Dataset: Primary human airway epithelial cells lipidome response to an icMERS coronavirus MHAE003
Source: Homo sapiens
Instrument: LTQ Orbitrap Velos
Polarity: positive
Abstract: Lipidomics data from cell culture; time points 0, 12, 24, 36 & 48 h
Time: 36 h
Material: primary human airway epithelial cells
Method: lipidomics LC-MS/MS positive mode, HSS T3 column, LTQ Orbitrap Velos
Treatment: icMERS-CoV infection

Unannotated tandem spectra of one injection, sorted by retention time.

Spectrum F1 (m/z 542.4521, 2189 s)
{389.4572, 9} | {413.4931, 7} | {431.4856, 9} | {456.5407, 100} | {469.6597, 10} | {486.5169, 17} | {499.5677, 45} | {512.7051, 17} | {524.6014, 15} | {525.5761, 6}

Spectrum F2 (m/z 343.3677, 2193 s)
{175.2097, 4} | {203.2361, 9} | {243.2124, 7} | {259.2835, 100} | {287.3548, 19}

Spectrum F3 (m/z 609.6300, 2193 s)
{140.1432, 9} | {149.0451, 8} | {221.0835, 18} | {239.0933, 13} | {281.0526, 11} | {285.0104, 15} | {299.0626, 19} | {355.0699, 100} | {415.0356, 7} | {497.2779, 9}

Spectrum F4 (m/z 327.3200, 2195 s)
{98.9841, 12} | {102.0912, 11} | {153.0697, 100} | {215.0700, 13} | {228.0931, 14} | {229.1008, 41} | {233.0359, 61} | {284.2946, 62} | {285.2979, 51} | {309.0671, 23}

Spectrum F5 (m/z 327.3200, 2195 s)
{127.1252, 11} | {177.2169, 12} | {221.2604, 16} | {235.2967, 12} | {243.2490, 31} | {251.1854, 38} | {253.3064, 15} | {267.2605, 28} | {271.3362, 31} | {310.3452, 100}

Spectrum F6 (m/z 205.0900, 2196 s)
{135.1027, 34} | {145.0949, 20} | {147.0602, 9} | {149.0046, 100} | {164.1853, 8} | {188.1845, 35} | {195.9004, 33}

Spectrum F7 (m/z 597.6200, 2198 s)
{251.2914, 9} | {341.3411, 9} | {475.5603, 9} | {487.5880, 23} | {489.5248, 36} | {505.5029, 35} | {541.5488, 6} | {578.9004, 4} | {579.6298, 100} | {580.7810, 6}

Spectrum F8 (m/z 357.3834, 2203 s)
{156.9348, 10} | {174.2106, 12} | {297.8514, 28} | {299.7556, 40} | {303.3232, 36} | {315.2777, 21} | {339.7311, 73} | {341.3959, 100} | {342.3518, 16} | {344.2122, 13}

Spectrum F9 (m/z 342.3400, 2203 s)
{298.3102, 15} | {311.2944, 100} | {324.3266, 4} | {342.3370, 62}

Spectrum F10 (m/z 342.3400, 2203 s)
{257.2838, 10} | {271.7876, 10} | {276.8623, 8} | {283.2537, 12} | {285.2628, 11} | {286.3485, 100} | {289.3517, 9} | {313.8905, 9} | {325.4022, 87} | {327.2835, 9}

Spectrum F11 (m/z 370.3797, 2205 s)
{123.1083, 18} | {195.1038, 33} | {235.1732, 15} | {282.3277, 16} | {286.3073, 14} | {329.0837, 100} | {336.1179, 13} | {341.2498, 16} | {354.0843, 21} | {354.9676, 16}

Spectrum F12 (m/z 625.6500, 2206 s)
{493.6620, 33} | {537.6487, 10} | {551.6180, 33} | {565.7560, 100} | {567.7025, 24} | {569.3551, 49} | {580.7269, 10} | {595.4354, 11} | {607.6211, 58} | {608.6063, 17}

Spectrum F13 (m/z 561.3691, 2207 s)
{140.1434, 6} | {251.0464, 6} | {307.1093, 38} | {363.1720, 100} | {419.2342, 14}

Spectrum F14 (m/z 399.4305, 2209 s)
{199.1267, 12} | {217.2368, 5} | {231.2375, 5} | {273.3334, 10} | {299.2724, 100} | {300.1379, 4} | {339.2838, 14} | {342.7643, 6} | {367.3482, 6} | {382.4696, 10}

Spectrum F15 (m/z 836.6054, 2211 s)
{227.2810, 100} | {227.9293, 15} | {487.5166, 5} | {777.7805, 5} | {818.9956, 6} | {819.8147, 28}

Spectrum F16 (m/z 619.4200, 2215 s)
{507.6581, 24} | {556.7673, 12} | {559.5530, 49} | {561.8315, 26} | {563.5034, 34} | {573.9373, 17} | {574.7198, 15} | {583.6532, 14} | {601.5842, 100} | {602.6073, 23}

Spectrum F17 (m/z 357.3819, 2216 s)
{228.1135, 5} | {231.2501, 9} | {245.2860, 6} | {299.3517, 5} | {339.3193, 100}

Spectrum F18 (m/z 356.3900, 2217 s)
{139.1852, 31} | {156.1858, 52} | {160.1127, 43} | {173.1747, 45} | {177.2188, 38} | {179.2018, 74} | {185.2081, 27} | {269.1265, 67} | {270.2910, 100} | {326.6606, 96}

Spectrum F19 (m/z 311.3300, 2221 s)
{69.0663, 37} | {109.0736, 55} | {125.0921, 100} | {153.2004, 82} | {191.0745, 32} | {204.8336, 35} | {208.8075, 29} | {270.7520, 51}

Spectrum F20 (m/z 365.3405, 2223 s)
{95.0856, 61} | {97.1012, 34} | {109.1012, 90} | {113.0597, 100} | {123.1168, 88} | {137.0960, 40} | {137.1323, 76} | {151.1480, 52} | {155.1065, 37} | {365.3370, 90}

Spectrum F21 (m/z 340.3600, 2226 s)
{116.1231, 64} | {200.2473, 37} | {212.1732, 29} | {243.2541, 47} | {280.3286, 87} | {297.3491, 43} | {298.3252, 69} | {299.3247, 55} | {311.7026, 48} | {313.8452, 100}

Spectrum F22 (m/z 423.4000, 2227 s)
{108.1331, 5} | {140.1244, 100} | {367.4409, 28} | {406.4859, 11}

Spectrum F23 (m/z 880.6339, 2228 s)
{227.2515, 100} | {283.3158, 10} | {862.6516, 4} | {863.7946, 16}

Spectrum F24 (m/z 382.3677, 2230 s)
{270.3155, 12} | {282.3155, 16} | {322.3469, 17} | {323.3311, 8} | {340.3568, 8} | {352.3576, 11} | {353.3614, 10} | {354.3716, 11} | {364.3575, 20} | {382.3718, 100}

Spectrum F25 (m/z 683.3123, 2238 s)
{607.6462, 5} | {623.8049, 6} | {665.0934, 6} | {666.4175, 100}

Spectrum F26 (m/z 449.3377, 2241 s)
{123.1641, 6} | {165.1604, 6} | {389.4106, 6} | {391.4743, 9} | {419.5162, 6} | {430.7002, 7} | {431.5230, 100} | {432.3967, 9}

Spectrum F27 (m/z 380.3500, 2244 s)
{151.1451, 23} | {285.7080, 10} | {295.3293, 17} | {336.7427, 16} | {349.4115, 16} | {363.4491, 100}

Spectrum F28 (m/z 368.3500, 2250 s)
{99.1161, 41} | {192.2383, 86} | {256.3227, 64} | {271.2875, 100} | {308.2705, 65} | {312.3736, 100} | {319.3447, 50} | {324.6553, 40} | {326.7514, 49} | {349.7234, 89}

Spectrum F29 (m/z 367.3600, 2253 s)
{111.1355, 100} | {137.1750, 87} | {149.1953, 50} | {153.1924, 34} | {163.1706, 54} | {177.2263, 37} | {183.2239, 22} | {213.2676, 41} | {227.2840, 46} | {268.2612, 45}

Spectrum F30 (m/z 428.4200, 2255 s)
{217.1116, 7} | {270.2640, 13} | {319.0177, 28} | {341.0926, 22} | {343.3271, 36} | {368.6886, 9} | {372.4027, 51} | {383.4340, 17} | {410.4632, 100} | {411.4099, 32}

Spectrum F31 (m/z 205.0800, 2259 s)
{147.0368, 12} | {149.1727, 100} | {161.1764, 14} | {164.1172, 9} | {177.2102, 13}

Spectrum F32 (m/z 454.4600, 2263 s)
{163.1950, 69} | {169.2188, 81} | {170.2203, 92} | {298.3615, 100} | {380.7569, 38} | {397.6528, 55} | {408.6662, 39} | {418.6879, 46} | {424.6772, 36} | {435.7481, 72}

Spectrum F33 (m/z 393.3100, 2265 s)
{281.3216, 5} | {307.3202, 4} | {309.3680, 100} | {337.3881, 10} | {365.4450, 72} | {376.4003, 14}

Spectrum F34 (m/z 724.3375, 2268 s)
{497.5554, 29} | {599.7400, 30} | {625.7241, 100} | {626.7130, 66} | {630.7739, 37} | {661.8293, 33} | {679.6401, 35} | {705.8457, 57} | {706.7518, 93} | {707.7362, 38}

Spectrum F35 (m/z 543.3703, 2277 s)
{469.2927, 10} | {483.5804, 9} | {486.5358, 7} | {487.5073, 100} | {496.7172, 7} | {497.7003, 15} | {498.5299, 68} | {524.6884, 32} | {525.6730, 65} | {526.6028, 15}

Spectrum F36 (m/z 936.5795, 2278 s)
{567.6107, 24} | {814.9845, 22} | {824.0083, 25} | {824.9026, 67} | {849.7526, 47} | {851.6816, 100} | {875.9552, 31} | {900.7867, 30} | {901.8674, 24} | {918.5527, 58}

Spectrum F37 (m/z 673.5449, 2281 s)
{476.5502, 100} | {502.5694, 14} | {551.4246, 6} | {561.5816, 34} | {599.7257, 8} | {613.6960, 34} | {614.7347, 8} | {615.6218, 7} | {617.4951, 21} | {655.6929, 13}

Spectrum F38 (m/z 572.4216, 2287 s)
{485.3604, 31} | {509.5580, 11} | {514.5425, 100} | {515.4594, 12} | {516.4784, 11} | {536.6546, 12} | {537.6193, 8} | {553.8457, 24} | {554.6887, 55} | {555.6058, 20}

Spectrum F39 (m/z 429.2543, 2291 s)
{311.2940, 6} | {317.1297, 13} | {318.1330, 28} | {373.1928, 22} | {374.1959, 100}

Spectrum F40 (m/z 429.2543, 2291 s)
{318.9370, 10} | {320.9892, 10} | {342.1226, 10} | {372.4572, 5} | {373.3292, 35} | {374.3180, 100} | {385.4669, 4} | {412.4713, 28} | {413.3616, 5}

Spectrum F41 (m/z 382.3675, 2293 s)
{99.0440, 18} | {109.1013, 18} | {156.0657, 33} | {298.3102, 70} | {310.3082, 15} | {323.3307, 24} | {340.3572, 33} | {352.3578, 52} | {354.3721, 27} | {364.3571, 100}

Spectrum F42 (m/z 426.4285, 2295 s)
{127.1372, 16} | {258.3124, 5} | {369.3908, 20} | {370.4036, 100} | {391.4608, 4} | {409.5028, 70}

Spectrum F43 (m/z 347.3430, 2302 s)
{135.0975, 89} | {137.1219, 28} | {149.1480, 41} | {161.1128, 100} | {189.2179, 21} | {193.2229, 44} | {203.2515, 33} | {219.2743, 21} | {249.2712, 33} | {291.3487, 30}

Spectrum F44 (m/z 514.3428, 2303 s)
{402.3451, 18} | {458.4217, 100} | {496.5956, 4}

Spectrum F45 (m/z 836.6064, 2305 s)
{227.2680, 100} | {651.5909, 5} | {734.7222, 6} | {749.7952, 5} | {777.7850, 17} | {818.6580, 9} | {819.7611, 17}

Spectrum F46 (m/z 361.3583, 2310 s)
{249.0676, 60} | {305.1305, 100} | {361.3578, 93}

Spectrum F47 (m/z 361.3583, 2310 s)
{217.2423, 5} | {305.2488, 100} | {306.2167, 5} | {343.4038, 13}

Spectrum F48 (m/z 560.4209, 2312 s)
{441.4018, 19} | {442.4942, 12} | {473.4124, 77} | {498.5757, 13} | {502.5134, 16} | {504.5430, 13} | {515.4702, 100} | {541.6259, 55} | {542.5870, 78} | {543.5913, 14}

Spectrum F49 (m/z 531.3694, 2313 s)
{419.6669, 8} | {472.6586, 8} | {473.5070, 100} | {474.6835, 7} | {487.7025, 7} | {513.6174, 34} | {514.6624, 44} | {515.5508, 13}

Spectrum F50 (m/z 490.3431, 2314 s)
{205.2241, 27} | {405.6798, 40} | {427.5178, 46} | {433.4119, 32} | {434.4200, 100} | {442.3559, 20} | {445.5172, 54} | {455.5074, 23} | {460.5188, 24} | {471.7482, 42}

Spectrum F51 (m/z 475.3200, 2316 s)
{142.0169, 4} | {306.1337, 8} | {307.1348, 5} | {361.1992, 8} | {362.1957, 67} | {363.1987, 100} | {379.2071, 4} | {384.0143, 4} | {418.2574, 15} | {419.2613, 58}

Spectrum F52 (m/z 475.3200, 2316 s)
{362.3924, 7} | {363.3609, 7} | {417.4495, 13} | {418.4687, 83} | {419.4643, 100}

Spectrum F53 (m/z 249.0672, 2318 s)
{135.1793, 8} | {151.0551, 6} | {161.1427, 19} | {175.2221, 15} | {189.2451, 20} | {193.2259, 17} | {205.0935, 6} | {207.2122, 6} | {207.9052, 7} | {231.2102, 100}

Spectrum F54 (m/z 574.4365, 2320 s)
{473.4266, 82} | {474.4083, 100} | {475.4283, 61} | {515.6938, 21} | {516.4427, 41} | {517.5254, 74} | {518.4209, 52} | {529.6249, 22} | {555.5957, 39} | {556.6306, 54}

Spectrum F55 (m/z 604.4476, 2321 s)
{132.1236, 100} | {473.5143, 16} | {492.5328, 35} | {519.5031, 10} | {541.6652, 15} | {546.6978, 16} | {548.4047, 25} | {559.7427, 13} | {586.7387, 55} | {587.5781, 23}

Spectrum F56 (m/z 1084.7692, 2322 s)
{227.2598, 39} | {255.3055, 100} | {1067.3114, 5} | {1068.1207, 28}

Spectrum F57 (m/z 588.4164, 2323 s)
{473.4936, 87} | {528.6418, 23} | {529.7377, 18} | {530.6758, 63} | {531.6395, 21} | {532.6298, 20} | {546.7695, 18} | {569.7265, 34} | {570.7216, 100} | {571.7294, 40}

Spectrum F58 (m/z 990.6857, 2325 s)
{736.4458, 58} | {836.8224, 100} | {851.9841, 82} | {903.7958, 97} | {905.7762, 99} | {931.0851, 81} | {946.6886, 77} | {957.1353, 48} | {972.8461, 82} | {973.9796, 56}

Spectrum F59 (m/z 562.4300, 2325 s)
{467.2895, 14} | {473.5470, 27} | {474.5358, 72} | {475.5693, 69} | {504.6895, 18} | {517.5888, 20} | {526.7420, 19} | {543.7208, 62} | {544.7032, 100} | {545.7042, 21}

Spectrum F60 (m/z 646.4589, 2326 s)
{156.1483, 41} | {174.1793, 100} | {534.6335, 5} | {541.6235, 7} | {548.7274, 8} | {601.6036, 5} | {628.5914, 95} | {629.7099, 12}
